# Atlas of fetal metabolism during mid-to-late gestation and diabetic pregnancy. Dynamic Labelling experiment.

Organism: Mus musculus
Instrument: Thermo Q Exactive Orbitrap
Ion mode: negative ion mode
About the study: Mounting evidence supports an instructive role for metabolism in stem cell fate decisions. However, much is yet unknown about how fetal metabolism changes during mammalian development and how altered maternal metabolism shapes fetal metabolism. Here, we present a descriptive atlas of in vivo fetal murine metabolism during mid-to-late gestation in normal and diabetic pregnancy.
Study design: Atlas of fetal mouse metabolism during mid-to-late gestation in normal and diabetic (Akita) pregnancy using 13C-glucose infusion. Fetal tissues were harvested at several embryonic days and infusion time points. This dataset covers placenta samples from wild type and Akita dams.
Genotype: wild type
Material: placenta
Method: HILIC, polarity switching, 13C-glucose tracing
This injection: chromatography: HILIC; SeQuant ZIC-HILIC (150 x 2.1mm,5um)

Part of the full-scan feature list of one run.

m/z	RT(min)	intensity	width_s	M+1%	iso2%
290.9668	8.62	4.7e4	19	-	-
632.0683	8.62	4.7e4	20	-	-
388.9645	8.62	2.6e4	16	-	-
291.1990	8.62	2.3e4	52	-	-
421.1153	8.62	2.2e4	13	-	-
312.0069	8.62	1.8e4	19	-	-
181.0163	8.67	1.9e5	23	-	-
589.0215	8.67	1.8e5	13	-	-
240.0173	8.67	1.8e5	23	-	-
171.0397	8.67	9.8e4	29	-	-
290.0873	8.67	8.8e4	23	-	-
226.0380	8.67	7.5e4	20	-	-
404.0586	8.67	6.5e4	20	-	-
179.9959	8.67	4.6e4	20	-	-
324.9445	8.67	3.7e4	20	-	-
327.9836	8.67	3.0e4	19	-	-
154.9584	8.67	2.3e4	45	-	-
106.5057	8.67	2.1e4	16	-	-
113.0535	8.67	2.1e4	16	-	-
138.0546	8.67	1.7e4	384	-	-
253.0491	8.72	2.0e5	29	-	-
194.9956	8.72	1.9e5	26	-	-
769.0738	8.72	1.7e5	17	26	-
229.0819	8.72	1.3e5	23	-	-
286.0325	8.72	9.7e4	20	-	-
284.0073	8.72	9.0e4	13	-	-
102.0263	8.72	7.2e4	23	-	-
514.0471	8.72	6.1e4	13	-	-
212.0223	8.72	5.4e4	23	-	-
776.1384	8.72	3.8e4	13	-	-
180.0029	8.72	3.6e4	26	-	-
124.0390	8.72	3.1e4	140	-	-
166.0498	8.72	2.4e4	62	-	-
184.0605	8.72	2.2e4	58	-	-
311.1678	8.72	2.0e4	33	-	-
139.0056	8.78	2.2e5	39	-	-
563.0667	8.78	1.6e5	26	15	-
342.0559	8.78	1.4e5	17	-	-
313.1703	8.78	1.3e5	20	-	-
466.0121	8.78	1.2e5	17	-	-
241.9591	8.78	1.2e5	20	-	-
704.0860	8.78	1.1e5	13	-	-
464.0043	8.78	1.1e5	17	-	-
161.9922	8.78	1.0e5	26	-	-
125.0229	8.78	9.2e4	17	-	-
448.1688	8.78	8.9e4	13	-	-
306.9883	8.78	8.7e4	17	-	-
103.0023	8.78	8.6e4	23	-	-
406.0368	8.78	8.5e4	13	-	-
177.0392	8.78	6.9e4	17	-	-
292.0667	8.78	6.9e4	23	-	-
248.0766	8.78	6.9e4	26	-	-
396.1132	8.78	6.4e4	26	-	-
630.1168	8.78	6.3e4	17	-	-
123.9006	8.78	5.9e4	272	-	-
220.0815	8.78	5.8e4	20	-	-
265.1472	8.78	5.3e4	59	-	-
524.1108	8.78	5.3e4	13	-	-
323.0769	8.78	5.3e4	13	-	-
485.9868	8.78	4.9e4	20	-	-
179.0463	8.78	4.9e4	13	-	-
294.0822	8.78	4.5e4	13	-	-
189.0504	8.78	4.4e4	26	-	-
215.0661	8.78	3.6e4	156	-	-
497.1003	8.78	3.4e4	13	-	-
160.0238	8.78	3.2e4	20	-	-
619.1584	8.78	3.2e4	17	-	-
263.9411	8.78	3.0e4	20	-	-
277.1833	8.78	2.7e4	71	-	-
159.0649	8.78	2.6e4	68	-	-
167.9958	8.78	2.5e4	20	-	-
489.9917	8.78	1.9e4	17	-	-
395.0623	8.83	1.8e5	17	-	-
328.0599	8.83	1.8e5	17	-	-
260.0880	8.83	1.7e5	20	-	-
360.0096	8.83	1.3e5	17	-	-
266.0873	8.83	1.3e5	20	-	-
318.9857	8.83	1.2e5	17	-	-
422.0488	8.83	1.2e5	13	-	-
113.0230	8.83	1.2e5	26	-	-
201.0505	8.83	1.2e5	17	-	-
140.0159	8.83	1.2e5	20	-	-
231.0263	8.83	1.1e5	16	-	-
845.1047	8.83	1.1e5	13	-	-
138.9787	8.83	9.9e4	20	-	-
488.0574	8.83	9.4e4	13	-	-
145.0605	8.83	9.2e4	17	-	-
350.0487	8.83	8.8e4	17	-	-
270.9674	8.83	8.7e4	17	-	-
190.0345	8.83	7.2e4	20	-	-
141.0076	8.83	7.1e4	23	-	-
141.0178	8.83	6.7e4	17	-	-
276.0828	8.83	6.0e4	17	-	-
201.0367	8.83	5.6e4	13	-	-
221.0655	8.83	5.2e4	26	-	-
159.0284	8.83	5.0e4	17	-	-
323.0610	8.83	4.9e4	20	-	-
460.1518	8.83	4.7e4	17	-	-
394.0660	8.83	4.7e4	13	-	-
460.0044	8.83	3.6e4	13	-	-
290.0984	8.83	3.6e4	13	-	-
150.0214	8.83	3.5e4	16	-	-
316.0429	8.83	3.5e4	20	-	-
108.0111	8.83	3.3e4	16	-	-
352.0552	8.83	2.8e4	13	-	-
331.0710	8.83	2.7e4	17	-	-
228.0269	8.83	2.6e4	13	-	-
140.9851	8.83	2.1e4	36	-	-
503.1601	8.89	2.1e5	26	26	-
208.0274	8.89	2.0e5	30	-	-
219.0611	8.89	1.6e5	17	-	-
371.1116	8.89	1.4e5	23	-	-
232.0208	8.89	1.3e5	23	-	-
280.0124	8.89	1.2e5	30	-	-
383.1182	8.89	1.2e5	26	-	-
399.0449	8.89	8.3e4	20	-	-
425.1287	8.89	6.2e4	30	-	-
210.0066	8.89	5.1e4	33	-	-
246.0721	8.89	5.1e4	17	-	-
163.0234	8.89	4.8e4	36	-	-
422.9707	8.89	4.3e4	13	-	-
236.0224	8.89	3.6e4	20	-	-
368.0503	8.89	3.2e4	33	-	-
167.0006	8.89	3.1e4	13	-	-
97.0281	8.89	2.4e4	100	-	-
622.0670	8.94	2.1e5	20	21	-
379.0063	8.94	1.7e5	13	-	-
279.9440	8.94	1.6e5	13	-	-
420.9627	8.94	1.3e5	13	-	-
140.0047	8.94	1.3e5	16	-	-
476.9831	8.94	1.2e5	10	-	-
326.9876	8.94	1.1e5	16	-	-
302.0637	8.94	1.1e5	26	-	-
445.0154	8.94	9.4e4	17	-	-
415.1015	8.94	8.8e4	23	-	-
498.9653	8.94	7.1e4	13	-	-
325.0766	8.94	6.1e4	13	-	-
281.9355	8.94	5.6e4	17	-	-
500.9276	8.94	5.3e4	13	-	-
275.9437	8.94	4.9e4	17	-	-
520.9466	8.94	2.2e4	13	-	-
377.9205	9.00	1.5e5	16	-	-
372.1162	9.00	1.2e5	20	-	-
715.9790	9.00	9.3e4	13	-	-
574.9597	9.00	8.3e4	16	-	-
140.0169	9.00	7.7e4	23	-	-
379.9282	9.00	5.2e4	20	-	-
596.9413	9.00	4.9e4	13	-	-
308.0839	9.00	4.6e4	20	-	-
221.0591	9.00	3.9e4	16	-	-
114.9973	9.00	2.7e4	20	-	-
316.9531	9.05	1.1e5	29	-	-
457.8863	9.05	9.8e4	17	-	-
433.9410	9.05	8.9e4	20	-	-
455.9232	9.05	8.1e4	20	-	-
694.9184	9.05	6.2e4	13	-	-
401.0279	9.05	6.0e4	13	-	-
672.9367	9.05	4.8e4	13	-	-
399.9025	9.05	3.5e4	20	-	-
72.0158	9.05	3.4e4	20	-	-
166.9736	9.05	3.1e4	16	-	-
477.9048	9.05	2.9e4	17	-	-
115.0056	9.05	2.7e4	16	-	-
373.9201	9.05	2.7e4	13	-	-
315.9567	9.05	2.6e4	16	-	-
610.1637	9.11	2.2e5	20	25	-
140.9160	9.11	2.0e5	26	-	-
412.8808	9.11	1.6e5	16	-	-
178.8830	9.11	1.3e5	13	-	-
512.8206	9.11	1.2e5	10	-	-
314.8792	9.11	8.9e4	36	-	-
133.0169	9.11	8.3e4	23	-	-
390.8990	9.11	8.1e4	13	-	-
436.8264	9.11	7.8e4	16	-	-
98.9724	9.11	7.5e4	26	-	-
190.0166	9.11	7.1e4	10	-	-
237.9797	9.11	6.6e4	13	-	-
420.0202	9.11	6.6e4	17	-	-
378.9798	9.11	6.4e4	20	-	-
254.9358	9.11	6.3e4	20	-	-
296.8684	9.11	6.0e4	29	-	-
261.0372	9.11	5.8e4	20	-	-
238.8932	9.11	5.8e4	23	-	-
202.8720	9.11	5.6e4	13	-	-
330.8782	9.11	5.4e4	16	-	-
192.0501	9.11	5.0e4	16	-	-
555.8628	9.11	4.8e4	16	-	-
196.9495	9.11	4.7e4	17	-	-
480.9808	9.11	4.0e4	17	-	-
454.8371	9.11	4.0e4	13	-	-
336.0605	9.11	4.0e4	16	-	-
394.8448	9.11	3.9e4	20	-	-
280.9089	9.11	3.7e4	20	-	-
272.9465	9.11	3.7e4	20	-	-
454.9747	9.11	3.3e4	13	-	-
504.0099	9.11	3.2e4	13	-	-
360.8748	9.11	3.0e4	16	-	-
264.0717	9.11	2.9e4	17	-	-
479.8684	9.11	2.7e4	13	-	-
575.8814	9.11	2.7e4	13	-	-
